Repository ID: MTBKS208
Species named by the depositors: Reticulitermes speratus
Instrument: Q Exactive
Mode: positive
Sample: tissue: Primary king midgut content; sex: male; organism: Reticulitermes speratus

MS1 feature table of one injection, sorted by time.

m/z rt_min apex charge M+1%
842.656 35.69 8.7e4 1 40
604.528 35.69 8.0e4 - -
846.608 35.69 6.1e4 - -
564.536 35.69 5.6e4 - -
863.585 35.69 4.2e4 - -
733.587 35.69 3.0e4 - -
279.184 35.69 2.3e4 - -
388.857 35.69 2.1e4 - -
868.628 35.73 7.6e4 - -
851.601 35.73 7.3e4 1 75
529.461 35.73 6.3e4 - -
830.635 35.73 4.6e4 1 41
687.583 35.73 3.7e4 - -
567.418 35.76 7.2e4 1 34
551.444 35.76 5.4e4 - -
546.488 35.76 5.3e4 - -
528.454 35.76 4.2e4 - -
734.593 35.76 3.0e4 - -
672.541 35.76 2.3e4 - -
740.465 35.76 2.3e4 - -
679.470 35.79 2.7e4 - -
230.124 35.79 2.3e4 - -
387.952 35.79 2.2e4 - -
323.932 35.79 2.2e4 - -
553.369 35.83 9.2e4 1 55
754.536 35.83 7.5e4 1 56
537.395 35.83 5.5e4 - -
777.611 35.83 5.2e4 - -
812.555 35.83 4.3e4 - -
304.271 35.83 2.4e4 - -
785.593 35.83 2.3e4 - -
714.588 35.83 2.2e4 - -
770.511 35.87 5.4e4 1 50
515.413 35.87 5.0e4 - -
700.537 35.87 4.1e4 - -
844.652 35.87 4.1e4 1 80
691.513 35.90 6.0e4 1 60
821.554 35.90 3.5e4 1 53
857.655 35.90 3.5e4 - -
714.544 35.90 3.4e4 - -
372.883 35.90 2.5e4 - -
877.581 35.90 2.4e4 - -
222.112 35.90 2.2e4 - -
304.230 35.93 5.4e4 - -
596.526 35.93 4.4e4 1 40
617.455 35.93 3.6e4 - -
304.263 35.93 3.3e4 - -
865.581 35.93 3.0e4 - -
770.566 35.93 2.9e4 - -
673.565 35.93 2.3e4 - -
342.963 35.96 4.1e4 - -
620.502 35.99 7.9e4 1 45
873.626 35.99 4.6e4 - -
718.595 35.99 3.4e4 - -
658.541 35.99 3.1e4 - -
336.008 35.99 2.9e4 - -
449.360 35.99 2.5e4 - -
684.578 36.02 8.3e4 1 50
604.528 36.02 7.8e4 1 38
564.535 36.02 6.8e4 - -
856.651 36.02 5.5e4 - -
696.578 36.02 4.4e4 1 51
354.115 36.02 2.9e4 - -
269.247 36.02 2.1e4 - -
616.530 36.05 2.6e4 - -
591.439 36.05 2.5e4 - -
441.888 36.05 2.5e4 - -
399.980 36.05 2.0e4 - -
705.507 36.08 3.8e4 - -
343.164 36.08 2.2e4 - -
859.570 36.12 6.2e4 1 53
304.234 36.12 3.3e4 - -
733.587 36.12 3.1e4 - -
843.596 36.12 2.8e4 - -
717.507 36.12 2.5e4 - -
740.604 36.12 2.4e4 - -
743.523 36.12 2.3e4 - -
238.907 36.12 2.2e4 - -
746.606 36.15 7.2e4 1 58
373.901 36.15 2.8e4 - -
409.204 36.15 2.1e4 - -
1147.330 36.18 6.0e4 1 60
546.489 36.18 4.8e4 - -
567.418 36.18 4.6e4 - -
558.509 36.18 4.1e4 - -
563.465 36.18 3.8e4 - -
551.444 36.18 3.6e4 - -
818.635 36.18 2.9e4 - -
345.131 36.18 2.5e4 - -
812.543 36.18 2.4e4 - -
716.554 36.18 2.3e4 - -
722.594 36.21 4.4e4 - -
502.483 36.21 4.1e4 - -
345.018 36.21 3.6e4 - -
388.857 36.21 2.4e4 - -
310.841 36.21 2.2e4 - -
310.977 36.21 2.1e4 - -
689.533 36.21 2.1e4 - -
361.913 36.24 2.3e4 - -
302.934 36.24 2.1e4 - -
